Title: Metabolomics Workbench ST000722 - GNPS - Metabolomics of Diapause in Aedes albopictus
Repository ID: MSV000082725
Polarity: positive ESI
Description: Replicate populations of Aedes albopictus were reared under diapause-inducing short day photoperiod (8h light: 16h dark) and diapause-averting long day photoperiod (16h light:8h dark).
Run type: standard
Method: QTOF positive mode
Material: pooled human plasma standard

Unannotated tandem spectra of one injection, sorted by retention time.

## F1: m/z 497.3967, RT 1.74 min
184.0728/100 479.3315/87 185.0758/49 104.1075/29 314.2767/12 105.1106/11 124.9999/11 495.7612/7
86.0976/7 420.2581/6 258.1093/5 166.0623/4 313.2734/4

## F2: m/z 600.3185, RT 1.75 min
600.3220/100 518.3203/95 459.2499/31 437.1997/22 415.2503/17 540.3015/15 583.4409/7 104.1070/7
133.0854/4

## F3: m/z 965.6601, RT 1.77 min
518.3216/100 519.3234/83 965.6631/59 459.2450/7 496.3398/7 460.2520/4 497.3298/3

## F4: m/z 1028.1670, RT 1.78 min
1028.1598/100 496.3416/24 518.3209/21 1015.6641/20 1014.6682/16 519.3211/12 1013.6595/12 1017.6931/11
544.3347/7 534.2882/4 545.3403/4 520.3293/4 1016.6461/3 560.3060/3 991.6694/2 535.2936/2
532.3259/2 1025.4008/2 522.3455/2 536.3862/2 768.0021/2 546.3412/2

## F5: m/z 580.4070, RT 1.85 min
522.3547/100 580.4059/20 184.0736/11 504.3424/6

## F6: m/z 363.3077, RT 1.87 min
303.2153/100 363.3052/44 195.1235/28 251.0469/14 322.1992/11 149.0252/8 346.2776/8 328.2445/4
251.1608/4 89.0625/3 346.0168/3 318.2833/3 304.2328/3

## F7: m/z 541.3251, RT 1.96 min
541.3280/100 505.4256/21 523.4321/20 506.4246/18 483.3587/15 504.3392/11 524.4362/9 219.1738/9
281.2480/9 104.1081/8 488.4160/6 487.4122/5 511.7903/5 457.2102/4 339.2874/3 482.3626/3
504.2774/3 317.2691/3 184.0717/3 299.2595/3 459.4161/2 245.2244/2

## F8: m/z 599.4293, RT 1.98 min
319.1945/100 59.0625/31 219.1745/25 470.2340/13 582.4446/11 526.2947/10 256.2309/10 255.2345/9
581.4576/9 179.1153/7 539.3519/6 184.0729/5 163.1092/5 321.2350/4 512.3535/4 303.2271/4
470.2157/4 582.3602/3

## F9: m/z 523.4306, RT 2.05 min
184.0729/100 505.3461/59 185.0747/30 104.1073/22 125.0004/6 105.1116/5 340.2901/5 505.4221/4
86.0979/3 258.1112/3

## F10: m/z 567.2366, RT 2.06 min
567.2398/100 59.0628/11 532.4406/5 480.3352/3 526.2504/3 549.4337/3 447.2848/2 507.3236/2
532.3309/2 508.2567/2 531.4456/1 319.2047/1 447.2676/1 532.3505/1 377.3527/1 495.4276/1
391.3453/1 509.3734/1 507.2788/1 510.3467/1 507.2362/1 507.3568/1

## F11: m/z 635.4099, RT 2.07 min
635.4099/100 532.2907/10 532.2623/9 618.4167/5 575.2822/4 553.2666/4 617.1628/4 184.0774/3
575.3679/3 573.1848/3 618.1868/3 355.2549/2 553.2397/2 103.0856/2 618.4800/2 575.2199/1
548.3622/1 59.0638/1 119.0876/1

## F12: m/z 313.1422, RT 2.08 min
149.0217/100 91.0555/87 313.1406/66 205.0851/30 295.1933/8 65.0425/7 121.0313/5 239.0677/3
59.0619/3

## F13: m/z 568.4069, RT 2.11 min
510.3533/100 184.0731/14 492.3459/6

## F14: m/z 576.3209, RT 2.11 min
576.3237/100 88.1137/20 531.2733/17 119.0859/6 397.2038/3 263.1267/3 133.0653/2 433.1601/2
574.4920/1 307.1153/1 520.3432/1

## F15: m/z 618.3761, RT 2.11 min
618.3777/100 88.1132/22 531.2747/4 119.0854/1 88.0780/1

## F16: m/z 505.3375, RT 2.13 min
446.2730/100 445.2675/25 433.1536/11 377.0980/9 488.2361/7 487.4281/6 104.1050/5 503.7336/4
487.4458/4 445.3054/4 445.4096/4 435.1806/4 290.2231/3 161.1322/3

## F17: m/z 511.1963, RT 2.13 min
184.0733/100 511.1974/58 493.3470/55 455.1353/37 185.0767/27 104.1082/21 125.0005/6 328.2923/5
105.1115/5 86.0980/4

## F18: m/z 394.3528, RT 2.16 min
195.1220/100 377.3253/69 394.3481/51 133.0849/18 89.0607/14 177.1109/6 151.0960/4

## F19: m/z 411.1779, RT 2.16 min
411.1794/100 133.0632/64 310.1697/29 296.1852/11 394.2127/10 133.0903/7 351.2027/7 107.0885/5
351.2284/2 304.6974/2

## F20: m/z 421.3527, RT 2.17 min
421.3555/100 239.1479/47 361.1412/30 133.0873/26 361.2166/24 59.0600/24 361.2404/19 361.2672/19
403.3147/12 177.1084/5 326.0546/4 321.1266/4 89.0592/2

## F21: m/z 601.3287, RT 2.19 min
601.3206/100 71.0615/16 345.2119/4 584.4574/1 541.1660/1 583.4825/1 566.4743/1 531.2795/1
506.0677/1 323.1747/1

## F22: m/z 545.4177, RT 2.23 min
545.4195/100 486.2671/10 486.2933/3 527.4039/2 485.2770/2 59.0633/2 104.1077/2 340.2958/1
543.6839/1 487.2466/1 487.2725/1 527.4437/1 485.2957/1 528.3797/1 485.2548/1 543.6426/1
509.2968/1 403.2917/1 184.0746/1 487.2342/1

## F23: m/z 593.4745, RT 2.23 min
593.4722/100 558.4588/17 575.4715/15 557.4564/8 511.1927/7 576.4786/6 552.4322/5 576.4598/5
435.3448/4 540.4504/3 403.3527/3 533.3477/3 462.3650/2 279.2353/2 296.2014/2 533.3763/2
280.2284/2 295.2093/2 278.2258/2 59.0649/2 389.3518/2 339.2556/1

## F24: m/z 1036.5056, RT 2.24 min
531.2677/100 548.3013/48 1036.5100/41 397.2037/6 547.2560/5 506.3679/5 411.1789/4 547.2810/4
506.3505/3

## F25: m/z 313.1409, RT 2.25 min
295.1933/100 149.0231/46 91.0555/36 205.0847/13 295.2241/8

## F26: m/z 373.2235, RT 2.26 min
295.1961/100 338.2789/37 246.2296/34 264.2384/31 355.2215/21 284.2655/15 356.2801/13 355.2437/13
356.2984/13 263.2332/11 59.0625/9 320.3002/9 172.9988/8 356.1077/8 283.2602/7 338.3216/7
83.0886/6 357.0660/5 81.0711/5 284.2823/4 133.1028/4 355.2774/4

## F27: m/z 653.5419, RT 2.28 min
653.5452/100 552.4404/11 59.0629/9 295.1976/4 593.4571/3 355.2113/2 296.1974/2 524.3693/2
593.3488/1 184.0752/1 595.4031/1 552.4130/1 551.4376/1

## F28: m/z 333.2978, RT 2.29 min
151.0992/100 316.2028/64 315.2059/48 284.2734/46 59.0628/45 224.0590/27 151.0867/22 150.0631/22
148.0402/22 89.0615/17 298.2066/16 133.0996/10

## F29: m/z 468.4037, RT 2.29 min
415.3522/100 433.3644/99 468.4059/54 451.3801/41 405.3719/29 391.3520/22 397.3447/19 391.3757/5
145.1037/5 105.0755/5 191.1441/4 450.3718/4 331.2711/4 307.2272/3 451.2482/3

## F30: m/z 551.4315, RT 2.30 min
551.4360/100 534.2863/64 295.1942/61 533.4488/10 119.0868/7 533.2872/7 237.1639/6 59.0631/6
120.0908/5 491.2619/4 265.1454/4 399.2018/3 298.1347/3 400.2049/2 313.2094/2 549.6777/2
491.3401/2

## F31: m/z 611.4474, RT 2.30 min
576.4690/100 551.4313/76 594.4782/74 295.1920/71 524.3682/30 558.4553/25 279.2292/18 593.4689/15
558.4767/15 404.3554/14 280.2329/13 575.4570/10 551.4636/9 278.2219/9 184.0698/8 540.4454/7
476.3769/6 408.3523/6 277.2203/5 392.3481/5 280.2543/5 169.1223/5

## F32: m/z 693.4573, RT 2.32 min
693.4495/100 633.4370/44 573.4131/18

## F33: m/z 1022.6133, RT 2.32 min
492.3406/100 546.3516/31 1022.6176/23 547.3563/8 548.3490/4

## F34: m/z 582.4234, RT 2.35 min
524.3691/100 184.0731/28 582.4215/19 506.3653/3

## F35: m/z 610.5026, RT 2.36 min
593.4731/100 575.4645/87 610.5048/32 557.4520/31 279.2317/29 403.3621/20 539.4400/8 295.2289/7
297.2356/7 391.3521/5 315.2504/5 263.2491/4 521.4377/4 313.2380/3 277.2123/3 365.3189/3
293.2102/3 401.3326/3

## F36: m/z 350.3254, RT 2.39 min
333.2979/100 151.0964/92 89.0608/17 133.0894/10 309.2392/7 333.2624/5 200.1101/3

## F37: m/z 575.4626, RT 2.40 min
575.4661/100 557.4579/30 279.1579/21 280.1607/17 149.0220/13 205.0858/6 389.3453/6 539.4353/6
279.2367/6 546.3622/5 206.0877/5 150.0275/5 461.3663/3 403.3515/3 546.3285/3 297.1873/3
443.3634/3 441.3771/3 205.1016/3 373.3630/2 297.1350/2 463.3466/2

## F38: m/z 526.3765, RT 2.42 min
526.3755/100 184.0726/16 508.3638/11 185.0761/7 186.0768/5 104.1073/3 105.1099/1 124.9993/1
343.3089/1 524.7026/1 86.0964/1

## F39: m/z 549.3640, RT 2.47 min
549.3594/100 532.2776/28 490.2846/21 489.2879/8 119.0850/5 120.0879/3 412.1933/2 133.0659/2
531.2888/2 104.1094/1 531.4410/1 264.1337/1 397.2107/1 263.1180/1 134.0688/1

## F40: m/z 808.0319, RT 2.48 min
546.3524/100 808.0306/27 487.2787/17 547.3560/7

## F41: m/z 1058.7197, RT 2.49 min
1058.7161/100 1047.7271/18 524.3705/4 1048.7308/3 546.3538/2 538.3828/1 797.0354/1 1055.3337/1
525.3777/1

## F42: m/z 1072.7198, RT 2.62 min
1072.7325/100 546.3560/12 547.3501/8 659.2896/5 660.2922/4 548.3660/3 637.2941/3 549.3572/3
524.3714/3 436.3441/2 435.3483/2 654.3290/2 524.3867/1 436.3075/1 531.2675/1 504.3048/1
435.3994/1 637.3331/1 489.2887/1 548.3297/1 487.2792/1 655.3242/1

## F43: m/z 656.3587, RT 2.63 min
639.3108/100 583.2490/33 582.2448/9 527.1865/7 526.1793/4 638.3069/3

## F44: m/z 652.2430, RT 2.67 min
635.2841/100 184.0742/18 635.3555/4

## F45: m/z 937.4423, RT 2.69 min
659.2853/100 937.4382/84 301.1399/36

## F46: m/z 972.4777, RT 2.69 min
637.3038/100 654.3304/39 972.4787/25 581.2414/18 638.3098/14 655.3342/4

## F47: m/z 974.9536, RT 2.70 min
637.3041/100 659.2861/74 974.9564/68 654.3303/21 638.3090/19 581.2397/15 639.3085/9 660.2877/6
640.3139/5 655.3354/4 966.4418/4

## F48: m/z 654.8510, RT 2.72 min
637.3034/100 638.3078/76 581.2415/57 582.2455/24 525.1790/16 337.0236/6 526.1833/5 393.0860/5
469.1166/3

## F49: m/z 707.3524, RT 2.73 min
707.3583/100 71.0616/17 184.0680/4 659.3021/3 677.2752/2 647.2969/2 581.2420/2 637.3054/2
654.3196/2 429.2495/2 637.3310/1 656.7896/1 654.3828/1 185.0707/1 637.2794/1 69.0464/1

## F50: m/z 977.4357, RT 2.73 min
659.2839/100 977.4324/87 660.2873/8

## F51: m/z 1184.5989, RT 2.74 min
531.2725/100 1184.5990/62 637.3004/17 548.2994/9 654.3298/6 397.1977/5

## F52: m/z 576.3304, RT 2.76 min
531.2741/100 576.3326/98 119.0866/25 558.4644/19 397.1994/12 263.1267/9 411.1827/8 133.0644/6
540.4492/5 462.3638/4 307.1220/4 476.3787/3

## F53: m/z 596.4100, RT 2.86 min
561.4820/100 596.4156/97 579.4886/31 403.3596/31 543.4857/22 578.4849/17 543.3642/16 137.0613/10
561.5239/10 279.2341/9 560.4684/9 406.3650/6 579.5252/6 525.4713/4 277.2170/4 538.3986/4
280.2314/3

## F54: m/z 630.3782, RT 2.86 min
630.3826/100 531.2717/32 100.1130/10 397.2069/6 411.1739/5 119.0859/5 263.1325/4 397.1933/4
133.0656/2 527.2323/2 235.1489/2

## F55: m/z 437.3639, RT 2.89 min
377.1212/100 419.3497/35 261.0388/34 217.0609/19 195.1013/9 420.3518/9 377.1833/8 279.0565/5

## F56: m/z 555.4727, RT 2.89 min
372.1030/100 356.0681/68 371.1009/49 355.0673/29 223.0627/24 282.0531/19 538.1522/18 224.0612/17
266.9998/16 267.9950/13 281.0459/11 520.1309/11 59.0632/8 207.0319/8 269.9677/7 446.1257/5
298.0915/5 342.0147/4 430.0825/4 539.1666/4 421.1996/3 357.0593/3

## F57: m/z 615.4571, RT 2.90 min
615.4540/100 281.2468/30 317.2676/27 282.2489/21 598.5120/21 318.2711/21 580.4964/16 300.2637/11
299.2608/7 264.2422/7 263.2352/6 562.4835/6 246.2308/5 245.2254/5 544.4954/3 193.1576/2
335.2177/2 438.4089/2 194.1672/2 180.1682/1 125.1320/1 139.1096/1

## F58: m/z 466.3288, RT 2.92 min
466.3260/100 294.3146/27 312.3256/14 448.3140/13 392.2903/4 431.3570/3 403.3670/1 155.0105/1

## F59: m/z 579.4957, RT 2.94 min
301.1416/100 59.0627/7 561.4738/6

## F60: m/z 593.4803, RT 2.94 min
576.4700/100 558.4570/73 404.3583/14 557.4574/13 575.4756/13 452.3517/9 476.3740/8 434.1537/8
434.3419/8 540.4315/8 591.4819/5 280.2384/5 125.1005/5 540.4513/4 539.4390/4 522.4532/4
292.2441/4 289.2503/4 279.2356/4 277.2152/4 475.3672/4 462.3606/4

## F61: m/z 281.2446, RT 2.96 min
151.0282/100 150.0265/79 149.0232/61 207.0937/24 205.0862/7 122.0303/7 206.0936/5 265.0213/5
121.0318/5 123.0335/4 263.2418/3

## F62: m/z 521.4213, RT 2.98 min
503.4152/100 504.4123/98 486.3997/46 349.3066/41 391.3552/37 184.0692/24 503.3430/23 485.3948/23
223.1686/21 375.3494/19 468.4016/18 467.3697/18 239.1877/16 149.1371/13 224.1667/12 489.3800/12
468.3806/12 461.3727/12 461.2674/12 283.0479/12 101.0605/11 379.2781/11

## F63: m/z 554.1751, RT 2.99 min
371.1010/100 355.0700/68 554.1738/27 223.0640/26 281.0498/21 266.9986/17 537.1476/9 207.0306/8
297.0828/7 519.1404/5
